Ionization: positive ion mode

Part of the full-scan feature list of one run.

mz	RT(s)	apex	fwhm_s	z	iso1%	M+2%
264.873	638	4.6e3	15	-	-	-
127.457	638	4.3e3	8	-	-	-
359.818	638	4.3e3	3	-	-	-
150.995	638	3.8e3	2	-	-	-
238.943	638	3.7e3	4	-	-	-
189.113	638	3.4e3	4	-	-	-
300.899	638	3.2e3	4	-	-	-
201.975	638	2.8e3	5	-	-	-
200.973	638	2.5e3	2	-	-	-
95.971	638	2.3e3	3	-	-	-
91.007	638	1.9e3	5	-	-	-
126.128	638	1.9e3	8	-	-	-
127.967	639	1.0e4	5	-	-	-
278.894	639	8.5e3	6	-	-	-
91.505	639	8.1e3	6	-	-	-
184.001	639	8.0e3	14	-	-	-
149.956	639	7.0e3	6	-	-	-
294.865	639	6.2e3	4	-	-	-
408.788	639	6.1e3	6	-	-	-
156.986	639	5.6e3	5	-	-	-
295.868	639	4.9e3	3	-	-	-
149.081	639	4.4e3	6	-	-	-
296.860	639	4.1e3	4	-	-	-
104.957	639	3.0e3	3	-	-	-
523.856	639	2.9e3	6	-	-	-
228.895	639	2.8e3	10	-	-	-
486.821	639	2.5e3	4	-	-	-
318.793	639	2.4e3	3	-	-	-
204.969	639	2.4e3	8	-	-	-
179.986	639	2.3e3	7	-	-	-
197.914	639	2.0e3	3	-	-	-
344.229	639	1.7e3	2	-	-	-
125.082	639	8.0e3	7	-	-	-
363.788	639	7.5e3	15	-	-	-
136.463	639	7.2e3	8	-	-	-
279.092	639	5.2e3	24	-	-	-
265.900	639	4.7e3	8	-	-	-
72.938	639	4.5e3	19	-	-	-
252.971	639	3.6e3	13	-	-	-
117.959	639	3.5e3	8	-	-	-
147.970	639	3.4e3	7	-	-	-
262.919	639	3.2e3	7	-	-	-
339.901	639	2.3e3	3	-	-	-
89.010	639	2.2e3	4	-	-	-
290.920	639	2.2e3	4	-	-	-
284.920	639	1.8e3	2	-	-	-
133.063	639	1.7e3	4	-	-	-
328.890	639	1.6e3	2	-	-	-
207.125	639	1.6e3	3	-	-	-
355.870	639	1.5e3	3	-	-	-
99.513	639	6.5e3	6	-	-	-
165.113	639	6.1e3	5	-	-	-
256.941	639	6.0e3	11	-	-	-
272.919	639	5.7e3	3	-	-	-
195.993	639	4.4e3	8	-	-	-
257.939	639	4.1e3	3	-	-	-
304.894	639	3.8e3	17	-	-	-
88.509	639	3.7e3	12	-	-	-
100.510	639	3.1e3	6	-	-	-
280.887	639	3.0e3	4	-	-	-
227.942	639	2.8e3	2	-	-	-
282.907	639	2.7e3	5	-	-	-
132.903	639	1.9e3	9	-	-	-
90.008	640	6.7e3	12	-	-	-
223.990	640	3.6e3	8	-	-	-
227.945	640	2.9e3	4	-	-	-
118.065	640	9.2e3	9	-	-	-
61.008	640	5.0e3	8	-	-	-
211.953	640	3.2e3	15	-	-	-
203.905	640	2.4e3	6	-	-	-
380.797	640	2.2e3	8	-	-	-
244.946	641	5.6e3	11	-	-	-
82.016	641	4.0e3	3	-	-	-
184.985	641	3.7e3	6	-	-	-
240.965	641	2.2e3	6	-	-	-
239.392	641	1.6e3	3	-	-	-
73.531	641	2.7e3	9	-	-	-
288.920	642	1.1e4	11	-	-	-
82.014	642	4.2e3	16	-	-	-
56.966	642	2.8e3	14	-	-	-
233.965	642	2.1e3	8	-	-	-
385.900	642	1.6e3	9	-	-	-
315.879	642	2.2e3	10	-	-	-
121.971	642	1.6e3	24	-	-	-
297.875	642	7.4e3	9	-	-	-
148.976	642	6.0e3	17	-	-	-
388.842	642	4.2e3	11	-	-	-
325.869	642	3.4e3	14	-	-	-
176.554	642	2.2e3	39	-	-	-
393.819	642	2.1e3	11	-	-	-
461.799	642	1.7e3	9	-	-	-
390.821	642	1.6e3	8	-	-	-
237.907	642	5.8e3	12	-	-	-
191.940	642	5.1e3	25	-	-	-
372.870	642	3.5e3	10	-	-	-
477.774	642	2.8e3	11	-	-	-
217.997	642	2.2e3	6	-	-	-
410.827	642	2.0e3	8	-	-	-
229.945	642	1.8e3	9	-	-	-
236.939	643	5.9e3	11	-	-	-
227.942	643	2.6e3	3	-	-	-
229.139	643	2.2e3	4	-	-	-
316.876	643	1.6e3	7	-	-	-
221.933	643	1.6e3	7	-	-	-
360.849	643	4.0e3	13	-	-	-
154.003	643	3.4e3	16	-	-	-
365.828	643	3.4e3	15	-	-	-
282.903	643	2.3e3	5	-	-	-
101.950	643	1.8e3	6	-	-	-
210.941	643	1.7e3	5	-	-	-
231.901	643	6.6e3	4	-	-	-
449.780	643	3.3e3	10	1	32	-
376.818	643	2.2e3	3	-	-	-
478.781	643	1.7e3	5	-	-	-
348.825	644	4.0e3	16	-	-	-
257.979	644	3.8e3	15	-	-	-
298.878	644	3.4e3	13	-	-	-
332.852	644	3.2e3	12	-	-	-
167.550	644	3.1e3	15	-	-	-
286.896	644	2.3e3	3	-	-	-
349.856	644	2.0e3	7	-	-	-
389.853	644	1.7e3	5	-	-	-
226.955	644	3.2e3	19	-	-	-
241.999	644	2.2e3	7	-	-	-
299.911	644	2.1e3	5	-	-	-
145.983	644	1.7e3	2	-	-	-
338.901	645	2.2e3	18	-	-	-
263.868	645	2.0e3	7	-	-	-
187.933	645	1.7e3	19	-	-	-
421.786	645	1.6e3	10	-	-	-
231.898	645	6.5e3	5	-	-	-
320.829	645	4.9e3	17	-	-	-
246.864	645	9.7e3	9	-	-	-
175.535	646	3.5e3	22	2	22	-
102.013	646	2.0e3	33	-	-	-
131.972	646	7.2e3	28	-	-	-
215.924	646	4.2e3	3	-	-	-
229.139	646	1.8e3	5	-	-	-
277.856	646	4.6e3	6	-	-	-
274.951	646	2.3e3	3	-	-	-
199.976	647	4.1e3	20	-	-	-
218.977	647	3.5e3	3	-	-	-
376.823	647	1.8e3	4	-	-	-
285.892	647	4.6e3	15	-	-	-
423.801	647	2.1e3	2	-	-	-
322.871	647	1.6e3	14	-	-	-
391.851	647	1.8e3	12	-	-	-
203.907	648	2.6e3	4	-	-	-
423.805	648	2.5e3	12	-	-	-
318.898	649	6.0e3	22	-	-	-
384.817	649	1.6e3	21	-	-	-
272.926	649	4.7e3	2	-	-	-
274.951	649	2.6e3	4	-	-	-
203.905	649	2.4e3	10	-	-	-
152.995	649	5.4e3	15	-	-	-
218.977	649	4.6e3	2	-	-	-
180.990	649	1.8e3	26	-	-	-
245.952	650	1.7e3	6	-	-	-
354.874	650	1.6e3	11	-	-	-
155.991	650	7.0e3	23	-	-	-
156.994	650	1.9e3	3	-	-	-
321.898	650	2.9e3	21	-	-	-
334.870	651	6.0e3	16	-	-	-
247.891	651	4.9e3	9	-	-	-
210.935	651	2.5e3	22	-	-	-
241.887	652	2.0e3	3	-	-	-
184.540	652	2.0e3	25	-	-	-
366.801	652	1.6e3	5	-	-	-
209.915	652	1.6e3	4	-	-	-
216.083	652	1.6e3	7	-	-	-
407.832	653	2.4e3	22	-	-	-
366.806	653	1.7e3	30	-	-	-
234.949	654	4.0e3	8	-	-	-
174.455	654	1.7e3	16	-	-	-
157.464	654	1.7e3	24	-	-	-
336.909	654	5.1e3	32	-	-	-
298.879	654	1.7e3	9	-	-	-
441.814	655	2.0e3	21	-	-	-
218.977	655	5.1e3	2	-	-	-
274.951	655	2.7e3	2	-	-	-
291.928	655	1.6e3	9	-	-	-
266.882	655	1.6e3	6	-	-	-
300.924	655	1.5e3	25	-	-	-
166.469	656	2.7e3	26	-	-	-
142.082	656	2.3e3	22	-	-	-
193.928	656	2.2e3	15	-	-	-
190.966	656	3.1e3	20	-	-	-
352.880	656	2.6e3	23	-	-	-
234.946	657	3.9e3	7	-	-	-
145.955	658	3.2e3	26	-	-	-
274.958	658	2.4e3	2	-	-	-
211.952	658	1.8e3	4	-	-	-
295.880	658	3.1e3	31	-	-	-
355.043	659	1.9e3	6	-	-	-
305.900	659	6.3e3	41	-	-	-
234.949	659	4.2e3	3	-	-	-
288.920	659	2.7e3	11	-	-	-
77.039	660	7.4e3	2	-	-	-
100.113	660	6.8e3	1	-	-	-
350.833	660	5.9e3	2	-	-	-
